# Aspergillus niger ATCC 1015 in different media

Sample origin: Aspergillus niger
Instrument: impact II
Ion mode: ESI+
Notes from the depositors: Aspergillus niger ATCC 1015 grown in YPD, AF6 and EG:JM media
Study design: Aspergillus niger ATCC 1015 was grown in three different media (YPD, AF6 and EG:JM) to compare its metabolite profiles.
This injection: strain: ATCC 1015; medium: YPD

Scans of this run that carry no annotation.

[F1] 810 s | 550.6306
+++, over 50%: 506.5307	550.6304 | ++, 10 to 50%: 268.2973	507.5345 | +, up to 10%: 177.1070	239.2336	266.2824	269.3016	504.5140	508.5375	546.4067	547.3815	548.3853

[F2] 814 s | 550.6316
+++, over 50%: 550.6299 | ++, 10 to 50%: 506.5306	507.5343 | +, up to 10%: 133.0803	239.2334	256.2619	266.2805	268.2973	269.3020	327.2025	504.5137	505.5185	508.5371	532.4808	533.4884	546.4073	547.3801	548.3846

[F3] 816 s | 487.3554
+++, over 50%: 487.3617 | +, up to 10%: 133.0806	210.1070	220.1270	234.1060	247.2038	266.2812	270.2400	318.2399	319.1360	365.1571	483.3683	483.5076	484.3992	484.5104	485.2372	485.2753	485.3098	485.3452	485.3826

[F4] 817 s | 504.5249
+++, over 50%: 266.2819 | ++, 10 to 50%: 267.2849	268.2973	501.3766	502.3807	502.4995 | +, up to 10%: 501.3417

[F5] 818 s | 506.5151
+++, over 50%: 266.2819	268.2975 | ++, 10 to 50%: 256.2607	267.2853	269.3010	504.5151 | +, up to 10%: 239.2336

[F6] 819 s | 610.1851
+++, over 50%: 318.2386	355.0689 | ++, 10 to 50%: 221.0810	266.9971	281.0489	283.2603	285.0086	299.0595	356.0694	357.0671	400.9835	606.4288 | +, up to 10%: 133.0806	147.0598	177.1080	222.0819	239.0916	319.2427	415.0370	560.4508	578.4623	607.5273

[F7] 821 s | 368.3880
+++, over 50%: 368.3878 | ++, 10 to 50%: 256.2612	283.2610	320.2547	324.3247 | +, up to 10%: 176.1387	194.1113	200.1964	214.2131	257.2645	258.2674	280.1502	321.2591	325.3279	366.2585

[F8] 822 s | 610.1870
+++, over 50%: 318.2384	355.0691 | ++, 10 to 50%: 221.0809	266.9969	281.0491	285.0072	299.0589	356.0698	357.0667	400.9836	415.0358	606.4274	607.4333 | +, up to 10%: 133.0798	147.0600	177.1074	222.0814	239.0916	282.0503	283.2592	319.2420	326.9641

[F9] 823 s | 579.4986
+++, over 50%: 579.4977 | ++, 10 to 50%: 575.4144	576.4179 | +, up to 10%: 122.0908	133.0805	177.1081	195.1185	199.1660	278.2452	283.2610	284.2665	288.2508	296.2572	311.2942	318.2393	429.3196	576.5006	576.5535	577.3746	577.4182	577.4799	577.5461

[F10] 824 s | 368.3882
+++, over 50%: 368.3881 | ++, 10 to 50%: 256.2606	283.2614	320.2541	324.3244 | +, up to 10%: 176.1397	184.9825	186.1827	194.1119	200.1965	220.1266	244.1546	257.2637	280.1501	284.2636	309.1483	319.2430	321.2577	325.3278	337.1810	339.1971	366.2605

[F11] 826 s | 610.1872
+++, over 50%: 318.2388 | ++, 10 to 50%: 177.1074	221.0805	266.9970	281.0495	319.2419	355.0686	356.0695	357.0670	578.4599	606.4289	607.4313 | +, up to 10%: 133.0801	283.2606	285.0067	310.1818	400.9832	415.2527	560.4501	579.4628	607.4070	607.5292

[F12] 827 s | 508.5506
+++, over 50%: 268.2976	506.5308 | ++, 10 to 50%: 266.2821	269.3010	508.5448 | +, up to 10%: 239.2336	256.2608	267.2854	504.5156	505.5182

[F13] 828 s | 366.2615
+++, over 50%: 320.2549	324.3245 | ++, 10 to 50%: 176.1387	256.2612	280.1490	318.2395	321.2576	325.3264	364.2454 | +, up to 10%: 151.0918	175.0035	180.0939	194.1109	206.1108	210.1072	220.1261	222.1077	244.1530	319.2425	322.1980	363.1985	366.2604

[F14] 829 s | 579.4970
+++, over 50%: 575.4149	579.4976 | ++, 10 to 50%: 576.4189	577.4188 | +, up to 10%: 124.0819	133.0805	177.1078	283.2608	284.2645	288.2507	298.3069	371.2258	460.3784	534.5612	576.4977	576.5479	577.3805	577.4852

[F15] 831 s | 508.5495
+++, over 50%: 268.2976	506.5308 | ++, 10 to 50%: 266.2818	269.3010	508.5452 | +, up to 10%: 239.2337	256.2610	267.2854	504.5149	505.5186

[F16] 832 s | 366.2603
+++, over 50%: 320.2545	324.3247 | ++, 10 to 50%: 176.1391	194.1107	244.1539	256.2611	280.1502	318.2381	321.2577	325.3278	364.2451	366.2609 | +, up to 10%: 180.0941	206.1107	210.1068	220.1277	222.1055	319.2423	322.1955	363.1601	363.1967	364.2067

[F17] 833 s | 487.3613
+++, over 50%: 487.3618 | +, up to 10%: 210.1059	220.1266	254.2801	302.2441	318.2384	483.5085	484.5095	485.2381	485.3105	485.3470	485.3811	485.5133

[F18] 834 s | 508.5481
+++, over 50%: 268.2975	506.5305 | ++, 10 to 50%: 266.2819	269.3009	508.5453 | +, up to 10%: 239.2337	256.2609	267.2852	504.5149	505.5180

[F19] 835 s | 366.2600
+++, over 50%: 320.2547	324.3247 | ++, 10 to 50%: 176.1384	194.1107	244.1537	256.2617	280.1503	318.2390	321.2577	325.3277	364.2453 | +, up to 10%: 190.0821	206.1112	210.1068	215.0308	220.1270	266.1352	319.2416	322.1988	363.1634	363.1994	366.2614

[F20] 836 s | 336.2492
+++, over 50%: 220.1274 | ++, 10 to 50%: 178.1555	206.1110	215.0329	221.1320	240.2664	241.2684	280.2624	332.3302	333.2182	333.3139	334.2333	336.2496 | +, up to 10%: 181.1645	194.1116	215.1226	292.2203	297.2882	332.2138	333.1498	333.1883	333.3300

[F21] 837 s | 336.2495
+++, over 50%: 220.1271 | ++, 10 to 50%: 178.1543	206.1116	212.1396	215.0309	217.0295	221.1311	232.0885	240.2655	280.2609	292.2218	295.2735	296.3292	332.3291	333.1497	333.1874	333.3164	334.2349	336.2495 | +, up to 10%: 215.1243	296.2913	332.2150

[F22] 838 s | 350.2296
+++, over 50%: 194.1115	220.1278	236.1225	248.1232	350.2291 | ++, 10 to 50%: 180.0952	205.0361	206.1114	222.1076	234.1062	237.1269	246.1450	251.0328	253.0313	262.1387	276.1541	304.1858	307.3090	347.1289	347.1656	347.2020	348.2121

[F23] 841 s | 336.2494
+++, over 50%: 220.1274 | ++, 10 to 50%: 194.1104	206.1110	215.0316	221.1306	232.0887	240.2656	241.2700	280.2610	292.2213	295.2719	297.2875	332.3282	333.1510	333.1870	333.3164	334.2339	336.2495 | +, up to 10%: 178.1534	205.0351	217.0286	332.2153

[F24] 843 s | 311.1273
+++, over 50%: 205.0355	215.0314 | ++, 10 to 50%: 207.0338	217.0296 | +, up to 10%: 187.0245	189.0231	206.0389	216.0338	218.0330	247.2022	255.2293	268.2608	268.2969	302.0698	309.1363	311.1278

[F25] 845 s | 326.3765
+++, over 50%: 326.3766 | +, up to 10%: 147.1116	151.1064	163.1432	175.1436	179.1384	189.1593	194.1118	218.0725	243.8813	245.2228	247.2384	263.2350	265.2501	268.2604	277.2148	279.0912	280.2606	282.2768	310.3090	324.2069	324.3239

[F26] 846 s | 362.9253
+++, over 50%: 318.2388	320.2545 | ++, 10 to 50%: 194.1111	316.2231	319.2423	321.2578	360.3616	361.1462	361.2816 | +, up to 10%: 151.0912	158.9589	180.0950	226.9476	232.0888	279.2302	280.1501	296.2562	314.2086	317.2270	359.2038	361.1822	361.2197

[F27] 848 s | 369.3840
+++, over 50%: 324.3248 | ++, 10 to 50%: 283.2615	320.2544	325.3283 | +, up to 10%: 284.2644	321.2576	326.3318	369.3849

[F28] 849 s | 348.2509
+++, over 50%: 137.1019 | ++, 10 to 50%: 138.1048	194.1112	216.8620	217.8582	222.1063	233.1730	234.1071	235.8680	236.1228	248.1233	276.1541	279.2274	283.2611	346.3467 | +, up to 10%: 206.1115	219.8563	220.1263	246.1432	262.1384	284.2640	304.1880

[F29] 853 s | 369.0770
+++, over 50%: 137.1020	324.3251 | ++, 10 to 50%: 283.2613	320.2549	325.3279 | +, up to 10%: 123.0863	138.1051	153.0975	170.0071	180.0951	184.0235	194.1109	254.8655	256.2614	268.2619	280.1502	284.2654	308.2932	321.2574	322.1977	366.2240

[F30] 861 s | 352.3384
+++, over 50%: 168.8635	172.8560	194.1111	203.8596	254.8660	349.1848 | ++, 10 to 50%: 173.8621	185.8899	196.8609	199.8668	200.8634	201.8628	205.8560	210.8743	217.8559	224.1976	224.8293	230.8655	236.1225	255.8685	272.8755	350.2296

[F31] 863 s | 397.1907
+++, over 50%: 335.1895 | ++, 10 to 50%: 141.9536	184.0134	194.1116	195.1192	266.1674	275.9906	283.8675	310.1563	312.8116	313.1661	314.8100	315.1636	318.8034	330.8221	331.1776	332.8206	333.1735	336.1914	354.9347	393.9430	394.2162

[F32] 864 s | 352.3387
+++, over 50%: 172.8575	185.8886	190.8676	200.8634	201.8587	232.7670	349.1841 | ++, 10 to 50%: 159.9644	162.8729	164.8680	169.9811	184.8580	195.8260	202.8679	203.8590	217.8785	230.8657	231.8951	233.8712	237.1235	242.8436	275.1969

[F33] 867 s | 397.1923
+++, over 50%: 141.9525	310.1566	335.1886 | ++, 10 to 50%: 184.0132	195.1184	226.0606	240.0794	266.1672	283.8685	296.2924	302.8508	311.1602	311.9362	312.8114	313.1670	315.1635	317.7835	318.7900	322.9118	330.8210	336.1914	356.0661

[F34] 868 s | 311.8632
+++, over 50%: 172.8569	185.8886 | ++, 10 to 50%: 119.0797	162.8287	164.8665	165.8683	168.8639	179.1393	184.8594	190.8350	190.8687	197.8878	200.8650	202.8662	203.8998	212.8653	213.8947	221.9108	223.8514	224.8285	247.2021	249.8602

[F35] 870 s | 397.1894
+++, over 50%: 310.1585	335.1894 | ++, 10 to 50%: 141.9532	184.0129	195.1189	198.0296	212.0458	240.0775	254.0961	266.1694	267.8579	267.8748	268.1110	311.1585	312.8098	313.1652	315.1605	330.8230	332.8199	336.1782	353.8062	354.9350

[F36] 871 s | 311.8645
+++, over 50%: 162.8291	185.8894	191.8543	197.7977	203.9003	225.8051	232.7676 | ++, 10 to 50%: 131.9253	135.1119	164.8683	165.1228	172.8580	180.8390	182.8359	184.8578	207.8265	209.8660	210.8700	215.8063	224.8311	231.8518	256.2615

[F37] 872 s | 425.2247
+++, over 50%: 233.1737	310.1573 | ++, 10 to 50%: 131.9252	133.0821	159.9646	169.9971	184.0133	195.9546	200.1555	200.8637	205.8569	226.0599	239.1471	248.8541	254.0928	258.8613	266.1649	283.1742	335.1906	339.1950	369.1929	387.2050

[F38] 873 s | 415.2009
+++, over 50%: 246.8595 | ++, 10 to 50%: 201.9722	210.1068	212.0432	213.0468	217.9846	225.0411	228.0301	240.0612	240.1111	260.8819	262.8561	263.7652	271.1539	294.8374	303.9111	310.1585	314.8662	322.9609	335.1936	357.7564	413.3270

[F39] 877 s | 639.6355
+++, over 50%: 639.6312 | ++, 10 to 50%: 311.3112	605.4301 | +, up to 10%: 208.9724	311.8648	312.3130	329.3236	330.3231	347.9963	371.3159	387.3161	404.3469	461.7511	507.3229	508.3182	509.3161	555.5942	559.7737	579.6899	606.4286	607.4393	622.7820

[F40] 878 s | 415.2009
+++, over 50%: 147.0730	160.9521	160.9848	166.9993	169.9968	171.0276	172.8583	185.9562	196.0554	196.9964	203.8591	217.0138	220.8546	226.0513	229.8574	238.0464	239.1025	262.7990	265.0133	294.7755 | ++, 10 to 50%: 178.0790	235.8336

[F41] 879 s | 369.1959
+++, over 50%: 215.9737	227.1247	253.9960	254.0946	282.8616	311.8653	329.8096 | ++, 10 to 50%: 195.9523	198.0293	201.8622	226.0627	240.0783	244.7892	260.8771	275.8873	283.8696	284.8642	285.8174	328.0696	328.8535	331.1081	347.8181

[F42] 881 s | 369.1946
+++, over 50%: 133.9214	185.8904	224.8298	244.7900	253.9963	268.2629	280.8114	306.7601	314.7734 | ++, 10 to 50%: 131.9240	143.8533	198.0280	202.8671	215.9750	216.8456	226.8017	226.8715	248.8295	256.2606	272.7956	282.8321	296.7627

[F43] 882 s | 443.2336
+++, over 50%: 226.0613	233.1711	240.0744	254.0936	282.1269	310.1585	311.1594	318.7900	338.1871	398.7570	405.1744	423.1824 | ++, 10 to 50%: 149.9343	258.8589	267.8885	273.9704	287.8453	328.1669	339.1932	356.1994	356.7859	359.7297

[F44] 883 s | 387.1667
+++, over 50%: 149.0172	159.9646 | ++, 10 to 50%: 148.9301	181.9382	203.8552	209.8274	214.8923	217.8558	220.8608	225.0005	228.8418	234.8244	236.8803	240.0670	247.8904	252.8699	255.8281	259.8018	264.8595	267.8480	272.7927	289.8004

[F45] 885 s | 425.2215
+++, over 50%: 141.9530	169.9985	184.0139 | ++, 10 to 50%: 131.9230	137.1026	158.9415	172.8572	182.0708	186.0173	204.9637	212.0460	224.0444	226.0612	227.0573	233.1711	242.0426	248.8648	264.8678	267.1037	307.2498	310.1557	311.1647

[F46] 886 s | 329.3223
+++, over 50%: 244.7940 | ++, 10 to 50%: 202.8678	207.8277	218.8627	237.8303	243.8041	243.8825	244.8777	245.8004	245.8531	246.7923	246.8589	247.7994	248.8552	254.8663	262.8046	263.8126	264.8735	265.8144	265.8574	285.2750	285.8186

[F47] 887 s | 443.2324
+++, over 50%: 233.1723	240.0778	310.1566	335.1867	338.1889	339.1923	398.1921	401.1853	402.2067	405.1766	423.1833	425.1806 | ++, 10 to 50%: 318.7912	328.1682	364.1901	375.1748	406.1423	416.2036	417.2008	421.8317	424.1806	443.2359

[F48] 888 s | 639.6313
+++, over 50%: 639.6323 | ++, 10 to 50%: 329.3230	605.4271 | +, up to 10%: 149.0403	194.1116	311.3108	313.2721	330.3251	371.3134	389.3183	403.3434	405.3183	507.3188	507.7654	508.3228	509.3165	509.7617	530.7957	561.0381	579.1435	606.4325	637.2933

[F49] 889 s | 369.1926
+++, over 50%: 227.1240	253.9969 | ++, 10 to 50%: 212.0460	215.9731	225.0415	226.0605	240.0789	254.0914	258.8620	259.8909	265.8583	267.8554	283.8668	289.8114	293.8517	303.8305	310.1596	311.8640	312.8576	313.8633	332.8569	347.8169

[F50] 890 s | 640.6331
+++, over 50%: 311.3099 | ++, 10 to 50%: 118.0810	133.0455	134.0456	135.0222	143.1207	157.1341	241.2315	262.0027	277.1152	282.2643	292.0268	309.1522	312.3152	318.7931	329.3234	399.9571	419.8780	440.7198	477.6802	509.3231	605.4319

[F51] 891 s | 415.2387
+++, over 50%: 271.1519	310.1566 | ++, 10 to 50%: 149.0194	159.9646	184.0136	203.8594	246.8591	266.1628	272.1544	293.1689	303.8816	312.1734	312.8466	362.8241	369.1951	370.1189	370.1979	371.1682	373.1881	382.8229	383.8261	413.2642

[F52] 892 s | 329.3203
+++, over 50%: 162.8287	172.8566	190.8335	197.8669	202.8691	206.8188	207.8285	225.8370	227.8034	235.8326	237.8768	243.8053	244.7939	247.8326	254.8090	254.8652 | ++, 10 to 50%: 164.8269	190.8676	200.8626	215.8844	227.8353	230.8449

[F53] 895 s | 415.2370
+++, over 50%: 155.9834	160.9834	169.9986	173.8643	196.9608	225.8002	241.8170	254.0921	300.8260 | ++, 10 to 50%: 141.9632	149.0174	159.9668	183.0291	190.8695	247.8900	253.0896	273.8369	274.7983	280.8658	282.8395	302.8066	321.8024

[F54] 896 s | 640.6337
+++, over 50%: 311.3114	329.3219 | ++, 10 to 50%: 119.0315	133.0442	149.0390	155.9680	185.1679	231.2108	249.2543	308.7613	312.3145	313.2893	330.3264	331.3032	335.1882	385.7886	496.6610	507.3186	513.2021	567.6580	605.4283	608.4276

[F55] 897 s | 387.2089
+++, over 50%: 149.0183 | ++, 10 to 50%: 129.0488	145.9606	159.9615	172.8569	173.8661	220.8649	255.8297	280.8131 | +, up to 10%: 113.9578	148.9290	150.0262	169.8992	218.8630	228.8704	231.8513	246.8592	248.8449	252.8236	264.0513	282.0635	288.8453

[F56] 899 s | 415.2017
+++, over 50%: 141.9653	165.9432	169.9093	169.9984	172.8571	173.8647	190.8664	196.0127	208.8503	211.1389	229.0429	239.1044	247.8622	254.0940	259.7985	282.3440	283.8705	290.8831	295.1912	302.8010	313.2037	373.1768

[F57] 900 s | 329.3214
+++, over 50%: 133.9213	162.8295	163.8354	164.8255	164.8670	172.8573	184.8920	190.8661	190.9278	208.8326	244.7935	247.8800	250.8764	262.0053 | ++, 10 to 50%: 181.8635	207.8275	212.8892	213.8581	225.8377	226.8730	260.8727	268.8412

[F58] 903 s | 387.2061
+++, over 50%: 149.0170	167.0290 | ++, 10 to 50%: 129.0485	211.1378	212.0435	229.0126	241.1756	259.1867	267.9848	298.8435	298.9049	309.8136	310.1584	321.0457	325.8059	345.1623	347.0361	347.8169	347.8510	350.8278	369.1943	371.2276

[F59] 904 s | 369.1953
+++, over 50%: 165.0843	167.9037	192.9585	202.9519	210.0036	214.8662	244.7931	252.8698	253.9957 | ++, 10 to 50%: 142.0020	149.9262	155.1011	173.9928	184.8581	185.8901	209.8727	226.8007	264.0545	266.9990	282.0661	282.1451	306.7563

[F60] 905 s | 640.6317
+++, over 50%: 640.6346 | ++, 10 to 50%: 329.3199	507.3183	605.4277	606.4297 | +, up to 10%: 149.0394	311.3100	312.3099	330.3249	341.8292	371.3165	387.3098	387.8636	405.3210	470.7704	494.7304	508.3175	509.3185	529.7570	539.8015	591.2130	607.4242

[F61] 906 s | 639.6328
+++, over 50%: 639.6309 | +, up to 10%: 310.1587	311.3102	312.3156	329.3213	371.3123	372.3165	411.9243	421.8729	465.8684	471.7933	495.8267	507.3170	508.3176	509.3098	520.7933	572.6471	576.7051	579.1445	605.4261	606.4310	607.4230

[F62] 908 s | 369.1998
+++, over 50%: 215.9730	227.1238 | ++, 10 to 50%: 159.0964	198.0309	202.9554	212.0455	226.0612	240.0756	253.9962	254.0936	256.0099	260.8758	265.8580	268.1087	270.8418	271.1266	285.8584	311.8646	327.2072	328.0742	328.1674	346.1780

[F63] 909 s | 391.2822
+++, over 50%: 149.0182 | ++, 10 to 50%: 150.0217	167.0296	180.0965	181.9378	182.9417	211.1398	218.8627	240.0645	310.8173	311.1650	329.1756	336.1721	347.1867 | +, up to 10%: 165.1584	169.9969	190.9963	217.9527	252.0770	278.0905	296.9969	334.8348
